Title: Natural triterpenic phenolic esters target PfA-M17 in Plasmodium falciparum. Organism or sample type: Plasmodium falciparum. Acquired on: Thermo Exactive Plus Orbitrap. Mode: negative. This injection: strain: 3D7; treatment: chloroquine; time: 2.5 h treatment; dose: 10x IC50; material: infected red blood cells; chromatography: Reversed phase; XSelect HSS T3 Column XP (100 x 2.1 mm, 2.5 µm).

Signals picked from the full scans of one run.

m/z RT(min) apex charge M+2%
130.062 1.41 7.5e5 1 -
320.074 1.41 2.1e6 - -
328.127 1.41 5.5e5 - -
104.035 1.42 1.4e6 - -
272.090 1.43 5.6e5 - -
196.059 1.44 6.7e5 - -
297.121 1.44 6.6e5 1 -
387.144 1.45 5.7e5 1 -
215.032 1.46 6.9e5 1 28
294.119 1.47 3.4e6 1 1
89.024 1.47 1.9e6 - -
237.086 1.48 1.6e6 - -
217.119 1.49 1.1e6 1 -
104.035 1.49 9.5e5 - -
149.045 1.49 5.9e5 - -
154.062 1.50 1.1e6 - -
323.077 1.50 9.4e5 - -
196.059 1.50 9.2e5 1 -
400.092 1.50 5.3e5 - -
415.183 1.53 5.5e6 1 2
156.990 1.56 2.1e6 - -
321.080 1.57 8.7e5 - -
145.062 1.58 3.1e6 - -
222.014 1.58 1.3e6 - -
324.082 1.58 9.5e5 1 -
96.969 1.58 5.8e5 - -
116.071 1.59 1.5e6 - -
401.097 1.59 6.4e5 - -
156.990 1.61 2.6e6 - -
116.928 1.61 8.4e5 - -
114.056 1.63 1.9e6 - -
387.117 1.63 1.3e6 1 2
96.969 1.63 7.2e5 - -
296.134 1.65 3.9e6 1 1
299.137 1.65 1.5e6 1 -
211.001 1.65 1.4e6 1 -
376.152 1.65 1.3e6 1 -
271.022 1.65 1.0e6 1 -
117.075 1.67 2.7e6 1 -
116.928 1.68 1.1e6 - -
337.135 1.68 9.2e5 1 -
199.078 1.69 1.1e6 1 -
214.048 1.69 9.0e5 1 6
280.077 1.71 2.4e6 1 1
128.071 1.71 1.6e6 - -
362.080 1.72 8.7e5 1 -
116.928 1.76 1.3e6 - -
210.074 1.77 3.5e6 1 1
292.077 1.77 9.5e5 1 -
305.022 1.82 4.7e6 1 2
320.996 1.82 1.0e6 1 -
187.108 1.82 7.2e5 1 -
169.048 1.82 5.4e5 1 -
156.990 1.83 3.6e6 - -
387.026 1.83 1.6e6 1 2
238.993 1.84 9.1e5 1 7
96.969 1.84 7.3e5 - -
168.066 1.85 1.9e6 - -
116.928 1.85 1.3e6 - -
173.093 1.86 1.2e6 1 -
116.928 1.91 1.6e6 - -
142.020 1.91 1.4e6 - -
96.969 1.92 7.7e5 - -
174.956 1.95 7.5e5 - -
148.043 1.96 1.3e6 1 -
253.086 1.99 3.5e6 1 5
116.928 1.99 1.6e6 - -
87.045 2.00 5.5e6 - -
132.012 2.03 9.8e5 1 4
174.956 2.03 7.3e5 - -
409.099 2.04 2.0e6 1 2
328.107 2.04 7.9e5 1 5
319.076 2.05 2.8e6 1 9
116.928 2.05 1.8e6 - -
297.094 2.05 1.2e6 1 10
312.049 2.06 1.4e6 1 4
246.020 2.06 7.3e5 1 5
244.130 2.06 6.0e5 1 -
119.035 2.08 6.9e5 - -
156.991 2.14 2.5e6 - -
96.970 2.14 8.1e5 - -
142.020 2.17 1.1e6 - -
149.047 2.17 6.5e5 - -
87.045 2.18 5.3e6 - -
87.045 2.19 5.4e6 - -
156.991 2.23 2.4e6 - -
96.969 2.27 8.4e5 - -
217.003 2.33 1.1e6 - -
333.049 2.35 9.1e5 1 1
116.928 2.36 2.3e6 - -
96.969 2.36 1.0e6 - -
217.082 2.38 9.5e5 1 -
260.088 2.38 9.0e5 1 -
142.020 2.38 8.7e5 - -
233.077 2.40 1.1e6 1 -
271.054 2.43 7.1e5 1 -
246.073 2.48 1.6e6 1 1
335.089 2.49 7.2e5 1 5
131.090 2.50 1.7e6 - -
253.086 2.51 4.9e6 1 4
203.067 2.51 1.9e6 1 -
213.093 2.51 5.3e5 - -
294.093 2.52 7.2e5 1 -
228.064 2.52 6.2e5 - -
130.084 2.53 1.2e6 - -
219.062 2.54 3.3e6 1 7
87.045 2.56 4.9e6 - -
146.045 2.56 1.8e6 - -
174.956 2.57 1.5e6 - -
436.240 2.57 5.8e5 1 -
261.181 2.58 3.6e6 1 1
226.075 2.58 1.2e6 1 -
231.134 2.58 1.1e6 1 -
299.137 2.58 5.5e5 1 8
96.969 2.59 9.7e5 - -
141.017 2.62 4.5e6 - -
130.089 2.63 3.2e6 - -
299.122 2.63 2.9e6 1 -
321.104 2.63 6.7e5 1 -
102.056 2.63 6.3e5 - -
168.027 2.64 8.0e5 1 -
96.969 2.64 7.6e5 - -
87.045 2.66 4.8e6 - -
228.048 2.66 1.7e6 1 -
337.062 2.66 1.2e6 1 3
160.935 2.66 6.9e5 - -
145.997 2.67 5.4e5 - -
146.094 2.68 7.1e5 - -
160.935 2.68 7.0e5 - -
87.045 2.69 5.3e6 - -
150.041 2.69 1.9e6 1 -
484.115 2.69 5.6e5 1 -
116.928 2.72 4.0e6 - -
331.054 2.72 8.7e5 - -
233.077 2.72 6.4e5 1 -
245.970 2.73 1.6e6 - -
174.956 2.73 1.0e6 - -
119.035 2.73 6.4e5 - -
148.049 2.74 3.2e6 - -
102.056 2.74 2.1e6 - -
96.969 2.75 5.8e5 - -
316.083 2.76 1.2e6 - -
183.970 2.79 7.0e5 - -
245.970 2.80 1.5e6 - -
129.038 2.80 1.2e6 - -
261.181 2.80 8.0e5 1 -
117.928 2.81 5.6e5 1 -
311.161 2.82 7.8e5 1 -
244.022 2.83 1.1e6 - -
96.969 2.83 5.9e5 - -
146.019 2.83 5.3e5 - -
398.117 2.85 9.5e5 1 -
141.017 2.85 7.5e5 - -
201.981 2.85 5.4e5 - -
102.056 2.86 3.9e6 1 -
245.970 2.87 1.4e6 - -
119.035 2.87 7.5e5 - -
102.056 2.89 4.5e6 - -
229.085 2.91 1.9e6 1 10
294.102 2.91 1.9e6 1 -
145.794 2.91 9.1e5 - -
229.086 2.91 7.5e5 - -
229.088 2.91 5.7e5 - -
116.928 2.92 2.5e6 - -
102.056 2.93 5.2e6 - -
141.017 2.95 6.1e5 - -
87.045 2.96 5.5e6 - -
244.022 2.97 1.2e6 - -
135.031 2.98 2.1e6 - -
116.928 2.99 2.3e6 - -
87.045 3.00 5.4e6 - -
102.056 3.01 3.7e6 - -
141.017 3.01 1.2e6 - -
87.045 3.02 5.0e6 - -
116.928 3.02 2.5e6 - -
96.969 3.04 5.9e5 - -
87.045 3.05 4.9e6 - -
174.956 3.05 8.7e5 - -
116.928 3.06 2.5e6 - -
130.087 3.07 4.3e6 - -
136.034 3.10 6.3e5 - -
174.956 3.11 9.2e5 - -
102.056 3.11 8.5e5 - -
168.027 3.12 9.9e5 - -
87.045 3.13 4.7e6 - -
141.017 3.15 3.5e6 - -
174.956 3.16 8.9e5 - -
146.048 3.17 7.0e5 - -
160.935 3.18 6.7e5 - -
228.048 3.19 2.4e6 1 1
250.030 3.22 5.9e5 1 -
116.928 3.23 2.4e6 - -
156.990 3.23 7.0e5 - -
132.030 3.25 6.2e5 - -
116.928 3.26 2.5e6 - -
132.030 3.27 2.4e6 - -
217.002 3.27 1.3e6 1 2
87.045 3.28 5.2e6 - -
96.969 3.28 8.0e5 - -
223.020 3.28 6.3e5 1 -
160.935 3.28 5.9e5 - -
141.017 3.30 5.4e6 - -
96.969 3.30 8.7e5 - -
156.990 3.30 6.5e5 1 -
155.001 3.30 6.0e5 1 4
158.939 3.30 5.5e5 - -
119.035 3.31 5.4e5 - -
373.209 3.32 3.8e6 1 2
137.040 3.34 7.1e5 - -
88.040 3.35 9.5e5 - -
116.928 3.36 2.5e6 - -
115.003 3.36 9.9e5 - -
160.935 3.37 7.6e5 - -
96.969 3.37 7.4e5 - -
301.065 3.37 5.9e5 1 -
87.045 3.38 4.7e6 - -
174.956 3.38 7.9e5 - -
214.033 3.40 2.1e6 1 -
88.040 3.44 2.8e6 - -
250.093 3.45 6.9e5 - -
137.040 3.48 3.1e6 - -
130.087 3.49 7.1e5 - -
230.006 3.49 5.5e5 - -
119.035 3.51 5.5e5 - -
174.956 3.52 7.9e5 - -
160.935 3.52 5.9e5 - -
88.040 3.53 3.2e6 - -
115.004 3.54 1.9e6 - -
230.006 3.55 5.4e5 - -
141.017 3.56 1.9e6 - -
174.956 3.56 7.8e5 - -
88.040 3.57 4.1e6 - -
146.045 3.57 2.7e6 - -
171.041 3.59 6.2e5 - -
134.034 3.60 1.4e6 - -
114.019 3.60 8.2e5 - -
115.003 3.62 3.0e6 - -
146.045 3.62 1.9e6 - -
171.041 3.63 7.1e5 - -
87.045 3.64 4.4e6 1 -
116.928 3.64 2.1e6 - -
88.040 3.65 4.9e6 - -
137.040 3.66 5.3e6 - -
382.173 3.67 2.8e6 1 2
231.955 3.67 9.9e5 - -
88.040 3.68 5.2e6 - -
116.928 3.68 1.9e6 - -
115.003 3.69 3.6e6 - -
133.027 3.69 6.8e5 - -
119.035 3.69 5.5e5 - -
88.040 3.70 5.5e6 - -
114.019 3.70 1.2e6 1 -
288.052 3.70 7.0e5 - -
265.067 3.71 3.0e6 - -
116.928 3.73 1.9e6 - -
230.006 3.73 7.2e5 - -
114.019 3.74 1.3e6 - -
292.060 3.75 6.5e5 1 -
189.051 3.75 6.3e5 - -
132.028 3.76 4.8e6 - -
87.045 3.79 4.1e6 1 -
115.003 3.79 2.8e6 - -
141.017 3.80 1.6e6 - -
171.041 3.80 1.1e6 - -
189.051 3.80 9.7e5 - -
87.045 3.81 4.2e6 - -
114.019 3.81 8.1e5 - -
96.969 3.81 5.3e5 - -
115.004 3.82 2.2e6 - -
87.045 3.83 4.5e6 - -
174.956 3.84 7.9e5 - -
88.040 3.85 3.7e6 - -
322.089 3.86 5.9e5 - -
189.051 3.89 1.7e6 - -
96.969 3.89 5.4e5 - -
133.033 3.90 3.9e6 - -
87.045 3.90 3.8e6 - -
171.041 3.90 2.2e6 - -
146.046 3.90 1.3e6 - -
160.935 3.90 6.2e5 - -
141.017 3.92 2.9e6 - -
146.046 3.97 1.4e6 - -
96.969 3.97 6.7e5 - -
88.040 3.99 8.5e5 - -
87.045 4.00 4.5e6 - -
146.045 4.01 1.5e6 - -
141.017 4.03 3.9e6 - -
87.045 4.06 5.0e6 - -
116.928 4.06 1.9e6 - -
155.001 4.06 6.6e5 - -
116.928 4.08 1.8e6 - -
146.046 4.08 1.3e6 - -
96.970 4.09 7.7e5 - -
87.045 4.10 4.9e6 - -
141.017 4.11 4.4e6 - -
155.001 4.12 6.8e5 - -
87.045 4.14 5.3e6 - -
246.073 4.14 2.2e6 1 -
228.062 4.14 6.8e5 1 -
141.017 4.15 4.6e6 - -
87.045 4.16 5.1e6 - -
119.035 4.17 6.0e5 - -
341.146 4.18 1.3e6 1 -
132.030 4.20 5.4e6 - -
87.045 4.20 5.2e6 - -
87.045 4.23 5.4e6 - -
87.045 4.26 5.1e6 - -
119.035 4.26 6.3e5 - -
87.045 4.28 5.3e6 - -
219.077 4.28 7.0e5 1 -
119.035 4.29 6.1e5 - -
116.928 4.30 1.8e6 - -
132.030 4.31 3.1e6 - -
547.120 4.31 2.9e6 1 3
87.045 4.32 5.4e6 - -
487.099 4.33 6.4e5 1 -
141.017 4.34 4.5e6 - -
132.030 4.34 2.9e6 - -
360.116 4.34 7.9e5 1 -
132.030 4.37 2.5e6 - -
141.017 4.40 4.8e6 - -
119.035 4.40 6.6e5 - -
141.017 4.42 4.7e6 - -
96.969 4.42 8.7e5 - -
87.045 4.46 5.1e6 - -
116.928 4.46 1.8e6 - -
174.956 4.50 6.0e5 - -
87.045 4.51 5.6e6 - -
116.928 4.54 1.9e6 - -
132.030 4.60 1.4e6 - -
87.045 4.61 5.0e6 - -
233.077 4.61 9.6e5 - -
87.045 4.68 5.1e6 1 -
467.034 4.68 1.5e6 1 2
87.045 4.69 5.3e6 1 -
119.035 4.71 6.8e5 - -
146.045 4.74 6.4e5 - -
116.928 4.75 2.8e6 - -
231.098 4.75 1.9e6 1 -
381.195 4.77 5.5e5 1 -
87.045 4.78 5.5e6 - -
354.150 4.80 2.9e6 1 -
116.928 4.80 2.7e6 - -
132.030 4.80 1.1e6 - -
155.001 4.80 5.8e5 - -
141.017 4.81 4.9e6 - -
87.045 4.83 5.3e6 - -
290.099 4.86 1.1e6 1 -
174.956 4.87 6.1e5 - -
119.035 4.88 6.7e5 - -
96.969 4.91 9.0e5 - -
141.017 4.93 5.1e6 - -
87.045 4.93 4.9e6 - -
116.928 4.93 2.2e6 - -
132.030 4.94 7.5e5 - -
87.045 4.95 5.2e6 - -
155.001 5.00 6.6e5 - -
179.056 5.03 3.5e6 1 1
356.147 5.03 1.8e6 - -
272.088 5.07 2.1e6 - -
333.059 5.13 1.6e6 1 -
135.030 5.15 8.6e5 - -
116.928 5.16 1.7e6 - -
425.080 5.16 1.6e6 1 8
135.030 5.19 3.2e6 - -
277.053 5.20 1.9e6 1 -
391.109 5.20 1.2e6 1 3
195.055 5.23 6.4e5 1 -
105.019 5.23 5.4e5 1 -
135.030 5.24 5.0e6 1 -
475.124 5.25 1.7e6 1 4
384.098 5.25 7.8e5 1 4
105.019 5.27 6.7e5 1 -
258.038 5.28 2.5e6 - -
274.104 5.29 7.3e5 1 -
176.056 5.34 1.4e6 1 -
323.014 5.34 6.2e5 1 -
269.075 5.38 6.4e5 1 -
141.017 5.39 4.5e6 - -
174.956 5.43 6.5e5 - -
141.017 5.44 5.1e6 - -
141.017 5.50 5.2e6 - -
116.928 5.51 1.6e6 - -
418.832 5.52 7.9e5 1 3
141.017 5.55 5.3e6 - -
272.054 5.55 8.1e5 - -
232.975 5.55 6.8e5 - -
267.072 5.60 3.0e6 1 -
141.017 5.62 5.4e6 1 1
116.928 5.62 1.5e6 - -
249.978 5.62 8.8e5 1 -
201.025 5.62 7.4e5 1 2
217.002 5.63 2.7e6 1 -
223.020 5.63 8.7e5 - -
438.235 5.68 5.9e5 1 -
141.017 5.69 4.8e6 - -
178.972 5.72 3.9e6 1 1
254.958 5.72 5.3e5 1 -
216.928 5.74 2.6e6 - -
174.946 5.74 1.3e6 - -
